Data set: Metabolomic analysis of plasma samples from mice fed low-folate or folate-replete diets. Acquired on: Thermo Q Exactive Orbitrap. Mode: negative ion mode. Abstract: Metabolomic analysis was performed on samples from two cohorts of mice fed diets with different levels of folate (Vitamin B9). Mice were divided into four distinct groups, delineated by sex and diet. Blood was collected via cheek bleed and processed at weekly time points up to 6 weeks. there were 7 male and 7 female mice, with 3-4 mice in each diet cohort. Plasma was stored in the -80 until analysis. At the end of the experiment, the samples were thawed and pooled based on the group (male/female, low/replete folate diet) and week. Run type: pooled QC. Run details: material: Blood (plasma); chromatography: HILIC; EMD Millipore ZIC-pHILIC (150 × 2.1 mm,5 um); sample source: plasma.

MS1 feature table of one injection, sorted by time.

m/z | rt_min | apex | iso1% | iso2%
344.209 | 2.14 | 5.5e4 | - | -
145.124 | 2.14 | 5.1e4 | - | -
170.028 | 2.14 | 4.5e4 | - | -
239.112 | 2.14 | 4.2e4 | - | -
186.114 | 2.16 | 1.8e5 | - | -
377.271 | 2.16 | 1.4e5 | - | -
249.150 | 2.16 | 1.4e5 | 37 | -
145.087 | 2.16 | 1.1e5 | - | -
249.186 | 2.16 | 1.1e5 | - | -
246.114 | 2.16 | 8.5e4 | - | -
281.161 | 2.16 | 7.6e4 | - | -
264.034 | 2.16 | 7.5e4 | - | -
245.140 | 2.16 | 7.5e4 | - | -
211.098 | 2.16 | 7.2e4 | - | -
196.098 | 2.16 | 6.0e4 | - | -
305.176 | 2.16 | 5.7e4 | - | -
268.156 | 2.16 | 5.2e4 | - | -
325.203 | 2.16 | 4.8e4 | - | -
213.114 | 2.16 | 4.1e4 | - | -
135.971 | 2.16 | 3.9e4 | - | -
111.045 | 2.16 | 3.5e4 | - | -
132.057 | 2.16 | 3.3e4 | - | -
197.082 | 2.16 | 3.3e4 | - | -
267.124 | 2.18 | 2.5e5 | - | -
321.139 | 2.18 | 2.1e5 | - | -
293.107 | 2.18 | 2.0e5 | - | -
303.128 | 2.18 | 1.9e5 | - | -
167.021 | 2.18 | 1.8e5 | - | -
240.125 | 2.18 | 1.7e5 | - | -
256.156 | 2.18 | 1.7e5 | - | -
243.124 | 2.18 | 1.5e5 | - | -
128.085 | 2.18 | 1.5e5 | - | -
258.172 | 2.18 | 1.4e5 | - | -
125.900 | 2.18 | 1.4e5 | - | -
127.077 | 2.18 | 1.4e5 | - | -
183.103 | 2.18 | 1.3e5 | - | -
154.088 | 2.18 | 1.2e5 | - | -
263.150 | 2.18 | 1.2e5 | - | -
315.182 | 2.18 | 1.2e5 | - | -
271.192 | 2.18 | 1.2e5 | - | -
205.109 | 2.18 | 1.0e5 | - | -
149.061 | 2.18 | 9.4e4 | - | -
188.039 | 2.18 | 9.1e4 | - | -
244.156 | 2.18 | 9.0e4 | - | -
380.258 | 2.18 | 8.6e4 | - | -
99.009 | 2.18 | 8.3e4 | - | -
282.045 | 2.18 | 8.3e4 | - | -
163.077 | 2.18 | 8.1e4 | - | -
273.171 | 2.18 | 8.0e4 | - | -
227.093 | 2.18 | 7.8e4 | - | -
297.172 | 2.18 | 7.8e4 | - | -
246.992 | 2.18 | 7.2e4 | - | -
337.134 | 2.18 | 7.0e4 | - | -
199.098 | 2.18 | 7.0e4 | - | -
295.156 | 2.18 | 7.0e4 | - | -
227.129 | 2.18 | 6.8e4 | - | -
299.187 | 2.18 | 6.6e4 | - | -
189.114 | 2.18 | 6.3e4 | - | -
311.187 | 2.18 | 6.1e4 | - | -
210.114 | 2.18 | 6.0e4 | - | -
213.077 | 2.18 | 5.8e4 | - | -
254.104 | 2.18 | 5.0e4 | - | -
269.103 | 2.18 | 4.8e4 | - | -
215.093 | 2.18 | 4.8e4 | - | -
225.114 | 2.18 | 4.7e4 | - | -
285.171 | 2.18 | 4.5e4 | - | -
229.109 | 2.18 | 4.1e4 | - | -
102.056 | 2.18 | 3.8e4 | - | -
113.025 | 2.18 | 3.7e4 | - | -
152.072 | 2.18 | 3.6e4 | - | -
223.109 | 2.18 | 3.6e4 | - | -
86.025 | 2.18 | 3.5e4 | - | -
271.120 | 2.18 | 3.4e4 | - | -
255.161 | 2.20 | 2.5e5 | - | -
236.093 | 2.20 | 1.8e5 | - | -
298.167 | 2.20 | 1.6e5 | - | -
429.178 | 2.20 | 1.5e5 | - | -
212.130 | 2.20 | 1.4e5 | - | -
414.115 | 2.20 | 1.1e5 | - | -
474.148 | 2.20 | 1.0e5 | - | -
277.112 | 2.20 | 9.6e4 | - | -
428.113 | 2.20 | 8.2e4 | - | -
400.199 | 2.20 | 7.2e4 | - | -
185.082 | 2.20 | 7.2e4 | - | -
376.227 | 2.20 | 5.9e4 | - | -
261.135 | 2.20 | 5.9e4 | - | -
184.098 | 2.20 | 5.8e4 | - | -
301.167 | 2.20 | 5.4e4 | - | -
512.335 | 2.20 | 4.5e4 | - | -
217.109 | 2.20 | 3.7e4 | - | -
173.082 | 2.20 | 3.1e4 | - | -
243.161 | 2.22 | 1.1e5 | - | -
202.109 | 2.22 | 9.4e4 | - | -
321.148 | 2.24 | 1.2e5 | - | -
182.046 | 2.24 | 1.1e5 | - | -
207.013 | 2.26 | 1.6e5 | - | -
242.050 | 2.26 | 8.3e4 | - | -
226.109 | 2.26 | 4.1e4 | - | -
328.123 | 2.26 | 2.9e4 | - | -
166.046 | 2.26 | 2.7e4 | - | -
